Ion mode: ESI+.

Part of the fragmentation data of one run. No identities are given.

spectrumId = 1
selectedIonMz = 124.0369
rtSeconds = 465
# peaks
• (83.0560, 10)
• (124.0372, 100)
END

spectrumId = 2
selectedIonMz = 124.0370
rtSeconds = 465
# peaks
• (112.0381, 10)
• (124.0380, 100)
END

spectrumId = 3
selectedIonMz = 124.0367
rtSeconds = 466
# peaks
• (83.0638, 42)
• (124.0373, 100)
END

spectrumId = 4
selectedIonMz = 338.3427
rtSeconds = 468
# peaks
• (81.0700, 7)
• (83.0877, 8)
• (109.0995, 9)
• (114.0924, 10)
• (125.1318, 9)
• (139.1104, 6)
• (142.1249, 6)
• (240.2258, 7)
• (321.3119, 10)
• (338.3450, 100)
END

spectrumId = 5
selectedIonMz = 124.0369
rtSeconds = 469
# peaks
• (81.0635, 68)
• (119.9569, 100)
• (124.0375, 50)
END

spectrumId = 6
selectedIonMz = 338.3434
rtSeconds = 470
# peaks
• (83.0857, 17)
• (95.0820, 10)
• (97.0980, 10)
• (153.1259, 17)
• (170.1544, 10)
• (240.2358, 12)
• (303.3039, 17)
• (321.3235, 14)
• (322.3148, 11)
• (338.3459, 100)
END

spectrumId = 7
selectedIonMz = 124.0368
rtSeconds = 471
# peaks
• (123.0865, 9)
• (123.9626, 3)
• (124.0381, 15)
• (124.0874, 100)
END

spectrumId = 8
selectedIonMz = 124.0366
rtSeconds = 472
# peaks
• (83.0621, 26)
• (124.0341, 100)
END

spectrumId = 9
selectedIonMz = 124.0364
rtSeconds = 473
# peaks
• (80.0494, 24)
• (124.0370, 100)
END

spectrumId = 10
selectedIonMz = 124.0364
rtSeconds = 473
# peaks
• (123.0799, 11)
• (123.0938, 10)
• (124.0414, 18)
• (124.0879, 100)
END

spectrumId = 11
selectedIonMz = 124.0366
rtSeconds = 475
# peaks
• (83.0593, 46)
• (124.0356, 100)
END

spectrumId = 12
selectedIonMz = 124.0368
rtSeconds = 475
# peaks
• (95.0827, 9)
• (124.0382, 100)
END

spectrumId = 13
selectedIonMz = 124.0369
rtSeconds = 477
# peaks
• (112.0364, 44)
• (124.0359, 100)
END

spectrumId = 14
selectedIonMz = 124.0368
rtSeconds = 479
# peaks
• (123.0801, 5)
• (124.0470, 12)
• (124.0874, 100)
END

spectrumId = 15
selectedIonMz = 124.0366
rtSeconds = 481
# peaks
• (83.0610, 12)
• (124.0365, 100)
END

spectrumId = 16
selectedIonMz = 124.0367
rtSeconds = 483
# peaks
• (80.0487, 14)
• (83.0587, 56)
• (97.0207, 17)
• (124.0385, 100)
END

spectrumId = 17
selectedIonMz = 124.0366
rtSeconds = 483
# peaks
• (83.0597, 10)
• (83.0734, 17)
• (124.0353, 100)
END

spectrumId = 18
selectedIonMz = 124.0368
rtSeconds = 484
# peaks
• (83.0603, 12)
• (94.0341, 20)
• (122.0627, 10)
• (124.0358, 100)
END

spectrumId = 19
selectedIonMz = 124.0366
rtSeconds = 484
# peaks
• (123.0811, 10)
• (124.0371, 30)
• (124.0652, 2)
• (124.0877, 100)
END

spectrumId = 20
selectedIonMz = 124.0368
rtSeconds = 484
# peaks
• (123.0441, 3)
• (123.0888, 7)
• (124.0383, 15)
• (124.0871, 100)
END

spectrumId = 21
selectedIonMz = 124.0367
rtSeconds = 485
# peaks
• (123.0634, 5)
• (123.0841, 7)
• (123.1181, 4)
• (124.0386, 19)
• (124.0875, 100)
END

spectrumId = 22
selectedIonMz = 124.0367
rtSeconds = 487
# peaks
• (83.0611, 11)
• (124.0348, 100)
END

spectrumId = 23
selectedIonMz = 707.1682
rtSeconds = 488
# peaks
• (223.0652, 9)
• (226.0425, 9)
• (299.0642, 9)
• (356.0721, 13)
• (357.0651, 12)
• (371.1044, 20)
• (372.1039, 19)
• (373.1009, 18)
• (447.1202, 8)
• (707.1669, 100)
END

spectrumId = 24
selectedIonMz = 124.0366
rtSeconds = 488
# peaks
• (123.0854, 9)
• (123.9617, 6)
• (124.0393, 15)
• (124.0855, 100)
END

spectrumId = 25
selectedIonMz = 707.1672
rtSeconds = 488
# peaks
• (225.0443, 9)
• (285.0113, 9)
• (299.0599, 8)
• (300.0638, 9)
• (355.0638, 12)
• (371.1052, 9)
• (372.1039, 8)
• (432.0906, 8)
• (447.1169, 13)
• (707.1689, 100)
END

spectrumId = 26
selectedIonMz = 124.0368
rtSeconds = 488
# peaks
• (84.0551, 36)
• (107.0558, 43)
• (124.0356, 100)
END

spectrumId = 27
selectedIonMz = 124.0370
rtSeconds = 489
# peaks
• (83.0604, 15)
• (124.0383, 100)
END

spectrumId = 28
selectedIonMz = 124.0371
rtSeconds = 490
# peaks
• (83.0612, 12)
• (95.0815, 13)
• (124.0361, 100)
END

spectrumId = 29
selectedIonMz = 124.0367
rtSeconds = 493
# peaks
• (83.0596, 27)
• (108.0447, 18)
• (124.0375, 100)
END

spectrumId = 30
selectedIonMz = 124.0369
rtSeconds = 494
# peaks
• (123.0898, 11)
• (124.0377, 22)
• (124.0874, 100)
END
